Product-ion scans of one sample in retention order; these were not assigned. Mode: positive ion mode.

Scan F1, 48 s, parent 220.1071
# peak_mz	rel_int (%)
176.115	100
220.108	39
173.129	16
132.103	13
175.082	12
94.063	10
201.092	9
205.110	8
147.041	8
177.116	7
202.130	7
110.067	5
204.074	4

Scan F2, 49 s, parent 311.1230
# peak_mz	rel_int (%)
311.126	100
182.078	32
180.088	19
132.078	13
147.042	13
266.131	12
123.047	12
293.180	11
130.058	11
184.071	11
192.061	9
130.048	9
167.090	9
136.073	8
125.093	8
293.133	8
183.074	7
294.104	7
202.082	7
309.215	7
120.079	7
309.163	6
183.147	6
233.008	6
271.263	6
165.046	6
251.129	6
295.092	5
289.122	5
294.084	5
267.163	4
183.103	4
243.117	4
222.120	3
156.070	2
265.265	2

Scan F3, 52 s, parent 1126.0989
# peak_mz	rel_int (%)
205.098	100
188.071	45
922.014	33
206.099	11
189.072	9
923.022	6
203.142	5
677.990	3

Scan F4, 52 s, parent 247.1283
# peak_mz	rel_int (%)
166.084	100
132.098	97
201.122	96
229.118	82
115.036	70
131.963	54
141.100	54
187.094	52
104.050	47
187.113	42
212.090	42
228.157	42
144.095	41
199.066	40
201.970	34
189.074	31
211.084	30
211.117	28
202.111	26

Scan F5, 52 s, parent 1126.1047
# peak_mz	rel_int (%)
205.096	100
188.069	33
922.006	29
206.099	10
923.010	9
189.074	7
203.138	7
677.973	3

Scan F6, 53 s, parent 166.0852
# peak_mz	rel_int (%)
166.084	100
120.080	62
143.994	46
148.102	6

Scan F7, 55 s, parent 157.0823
# peak_mz	rel_int (%)
157.085	100
110.067	34
139.112	15
127.071	9

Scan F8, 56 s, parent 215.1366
# peak_mz	rel_int (%)
215.134	100
187.144	35
185.127	27
144.098	20
175.116	19
169.021	17
179.064	13
178.195	10

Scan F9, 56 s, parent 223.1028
# peak_mz	rel_int (%)
120.079	100
164.103	17
213.078	15
176.076	14
174.081	12
146.064	11
206.089	11
177.105	8
123.071	5

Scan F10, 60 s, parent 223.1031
# peak_mz	rel_int (%)
223.100	100
120.079	32
166.087	25
154.986	17
182.903	14
207.140	14
207.105	13
139.961	12

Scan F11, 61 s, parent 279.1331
# peak_mz	rel_int (%)
279.137	100
136.075	65
116.070	61
114.057	25
251.082	23
130.026	23
237.056	21
137.081	20
171.098	19
240.245	18
234.155	16
218.118	15
277.112	13
205.093	12
220.090	12
192.099	12
147.040	11
181.065	10
187.089	10
235.129	10
212.099	8
116.141	5

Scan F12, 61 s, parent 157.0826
# peak_mz	rel_int (%)
157.080	100
124.997	11
110.066	9
111.082	9

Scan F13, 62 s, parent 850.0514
# peak_mz	rel_int (%)
808.000	100
850.046	49
809.020	22
675.979	18
583.958	11
319.933	11
563.945	9
317.947	8
226.113	8
104.938	8
245.960	8
647.972	7
543.981	6
348.974	6
364.983	6
422.275	5
445.142	5
411.094	5
389.194	5
431.947	5
558.987	5
677.005	5
495.963	5
184.077	5
500.974	5
256.901	5
525.945	5
248.913	4
340.914	4
503.969	4
655.967	4
271.088	4
175.984	4
668.307	4
193.093	4
381.941	4

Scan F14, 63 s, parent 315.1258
# peak_mz	rel_int (%)
149.058	100
151.068	17
313.157	14
186.089	11
121.100	10
214.123	10
295.883	9
299.082	9
140.067	8
253.110	8
297.059	8
171.076	6
312.189	6
256.111	6
261.148	6
298.090	5

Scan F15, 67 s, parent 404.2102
# peak_mz	rel_int (%)
188.066	100
211.104	83
386.206	41
209.075	38
275.169	31
251.105	28
258.149	27
165.069	26
273.100	25
356.177	25
361.206	25
379.204	24
176.101	23
323.162	23
351.159	23
165.972	21
194.040	21
257.148	19
245.057	17
334.202	16
387.188	15
173.069	13
343.193	13

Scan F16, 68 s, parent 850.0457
# peak_mz	rel_int (%)
808.004	100
808.999	22
675.973	19
451.957	9
175.992	8
206.100	8
319.925	8
228.088	8
236.956	7
207.948	7
360.986	6
411.002	6
481.045	6
543.966	6
175.112	5
339.935	5
564.974	5
463.013	5
489.233	5
235.983	5
460.989	5
548.948	5
777.181	4
563.940	4
810.048	4
413.005	4
560.509	4
480.147	4
491.065	4
472.124	4
697.005	4
711.922	4
182.966	4
529.949	4
603.934	3
614.188	3

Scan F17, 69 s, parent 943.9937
# peak_mz	rel_int (%)
943.999	100
315.084	11
798.231	11
395.222	10
345.165	10
733.066	8
409.038	7
205.088	6
718.997	6
848.117	6
935.680	6
442.028	6
654.139	6

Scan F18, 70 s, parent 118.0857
# peak_mz	rel_int (%)
118.087	100
118.063	87
117.057	39

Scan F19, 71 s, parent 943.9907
# peak_mz	rel_int (%)
943.986	100
500.042	11
267.110	10
617.191	9
194.015	8
637.957	8
355.054	7
657.118	7
303.083	7
619.238	6
587.797	5
894.022	5
745.102	4
772.998	4
487.653	4
482.390	4
885.958	3
899.098	3
487.547	2
198.083	2

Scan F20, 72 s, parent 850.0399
# peak_mz	rel_int (%)
808.002	100
850.048	58
319.931	21
229.152	12
543.970	10
809.018	10
271.044	9
391.929	8
676.980	8
675.973	8
310.044	7
511.196	7
320.943	7
449.236	7
421.978	7
215.972	6
233.116	6
256.961	6
533.119	6
389.996	6
635.974	6
503.004	6
523.956	6
583.971	6
440.969	5
291.097	5
248.859	5
417.100	5
648.225	5
563.962	5
390.106	5
535.071	4
548.945	4
452.939	4
359.940	4
691.575	4

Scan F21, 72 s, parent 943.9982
# peak_mz	rel_int (%)
943.994	100
274.139	18
205.098	15
176.104	13
227.071	12
369.106	10
940.991	10
592.093	9
922.084	9
512.035	8
367.205	8
627.172	7
631.989	7
500.061	7
382.107	7
807.265	6
496.171	5
730.146	5
780.072	4
507.144	4
683.275	4
942.033	4
891.300	4
682.209	3
592.902	3
929.394	3

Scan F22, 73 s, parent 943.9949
# peak_mz	rel_int (%)
943.993	100
206.108	13
451.089	13
535.190	8
283.127	7
316.156	7
261.147	6
438.157	6
540.986	5
715.228	5
175.108	5
626.222	4
743.182	4
665.142	4
624.181	4
701.360	4
377.156	3
746.915	3

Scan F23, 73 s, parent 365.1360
# peak_mz	rel_int (%)
205.096	100
188.068	47
301.135	25
241.094	25
329.214	23
263.022	22
180.055	22
206.107	21
319.162	21
230.092	20
231.076	19
229.100	18
159.098	18
189.074	18
315.806	15
363.305	15
257.030	15
283.152	12
363.233	12
223.159	11
282.033	9
340.219	6
208.076	5

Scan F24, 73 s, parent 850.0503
# peak_mz	rel_int (%)
808.002	100
850.051	25
808.995	18
249.903	11
675.994	11
695.993	10
809.973	8
512.929	8
361.938	8
245.933	8
319.936	8
369.109	8
551.032	8
544.957	7
545.993	7
563.964	7
809.039	7
309.121	7
341.184	7
391.913	6
178.987	6
283.027	6
478.972	6
702.978	6
228.087	5
543.982	5
543.949	5
623.987	5
517.076	5
730.048	5
635.958	5
678.109	5
694.011	4
541.971	4
583.940	4
655.958	4

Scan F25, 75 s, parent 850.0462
# peak_mz	rel_int (%)
807.996	100
850.048	42
808.994	19
675.989	17
491.525	9
274.941	9
563.963	8
485.008	8
584.858	7
529.162	7
563.877	7
251.046	7
561.975	7
267.005	7
695.983	7
439.055	6
765.981	6
543.964	6
649.016	6
175.986	6
655.964	5
245.943	5
686.468	5
710.314	5
583.956	4
635.971	4
813.640	4
804.973	4
657.969	3
561.237	3

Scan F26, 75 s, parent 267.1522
# peak_mz	rel_int (%)
249.129	100
243.050	78
166.085	71
167.102	65
84.080	64
162.049	59
149.120	48
101.060	46
169.196	43
156.072	37
251.179	37
221.124	36

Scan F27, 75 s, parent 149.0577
# peak_mz	rel_int (%)
149.059	100
130.008	6

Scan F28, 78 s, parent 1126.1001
# peak_mz	rel_int (%)
205.096	100
188.070	32
922.011	19
206.099	13
923.018	5
189.072	3

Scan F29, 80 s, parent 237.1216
# peak_mz	rel_int (%)
237.120	100
167.094	35
166.081	34
125.985	33
104.070	31
121.099	31
191.120	29
219.223	26
219.096	15
218.125	5

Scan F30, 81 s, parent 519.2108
# peak_mz	rel_int (%)
188.070	100
205.096	93
189.070	14
337.099	13
183.114	8
317.098	8
168.075	8
132.078	7
258.080	6
261.143	6
424.491	6
236.109	6
318.107	6
146.057	5
209.116	5
277.115	5
297.209	5
422.982	5
475.257	4
271.165	4
235.050	4

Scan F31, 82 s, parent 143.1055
# peak_mz	rel_int (%)
143.103	100
125.100	38
107.086	32
97.099	23
102.012	18

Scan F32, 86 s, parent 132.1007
# peak_mz	rel_int (%)
132.100	100
86.093	45

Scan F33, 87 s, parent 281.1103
# peak_mz	rel_int (%)
166.088	100
235.111	60
111.114	53
172.081	43
201.081	43
264.091	35
129.043	34
99.080	33
263.154	30
169.999	28
199.174	28
221.085	26
239.099	26
183.108	25
200.069	25
221.113	23
206.096	22
223.082	22
247.914	11

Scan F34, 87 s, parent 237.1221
# peak_mz	rel_int (%)
237.118	100
222.086	37
231.084	26
177.109	25
194.031	22
166.086	18
200.231	16
120.085	5

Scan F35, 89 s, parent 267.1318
# peak_mz	rel_int (%)
183.097	100
166.088	73
137.132	73
207.089	67
249.114	51
127.069	49
250.147	46
213.123	42
265.166	39
209.085	38
265.249	28
173.156	12
251.870	11

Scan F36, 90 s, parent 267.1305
# peak_mz	rel_int (%)
267.133	100
185.153	27
265.153	24
222.123	24
184.105	19
183.109	18
265.129	18
153.089	17
161.078	16
109.103	15
231.140	15
244.032	15
139.111	15
177.115	12
243.907	10
166.088	7

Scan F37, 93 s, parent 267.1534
# peak_mz	rel_int (%)
251.233	100
166.086	99
137.132	93
250.089	91
249.089	83
191.102	80
247.238	77
259.006	77
121.102	71
229.123	62
221.129	56
158.090	55
237.229	55
175.141	44
83.087	43
131.975	39

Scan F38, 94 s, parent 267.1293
# peak_mz	rel_int (%)
249.122	100
99.115	93
153.126	61
245.031	55
209.079	51
166.090	48
233.232	45
222.039	42
229.197	42
209.096	38
231.142	37
221.101	34
83.020	22
249.220	17

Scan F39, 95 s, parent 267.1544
# peak_mz	rel_int (%)
267.155	100
249.151	23
239.155	17
256.144	15
156.977	15
246.111	14
111.111	13
107.069	13
177.169	13
244.031	13
209.078	12
265.246	11
148.988	10
202.124	10
209.125	9
222.114	9

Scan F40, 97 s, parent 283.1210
# peak_mz	rel_int (%)
139.109	100
243.229	95
151.143	78
249.114	76
267.156	68
195.179	58
265.248	56
236.994	45
239.110	41
246.225	41
236.116	37
223.086	13

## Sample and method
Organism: Homo sapiens
Instrument: maXis
Preparation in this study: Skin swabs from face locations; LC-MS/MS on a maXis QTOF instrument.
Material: facial skin swab
Treatment: Colgate facial cleanser
Time: day 1, 4 hours after first use
Data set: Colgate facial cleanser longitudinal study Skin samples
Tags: Facial cleanser, skin, temporal
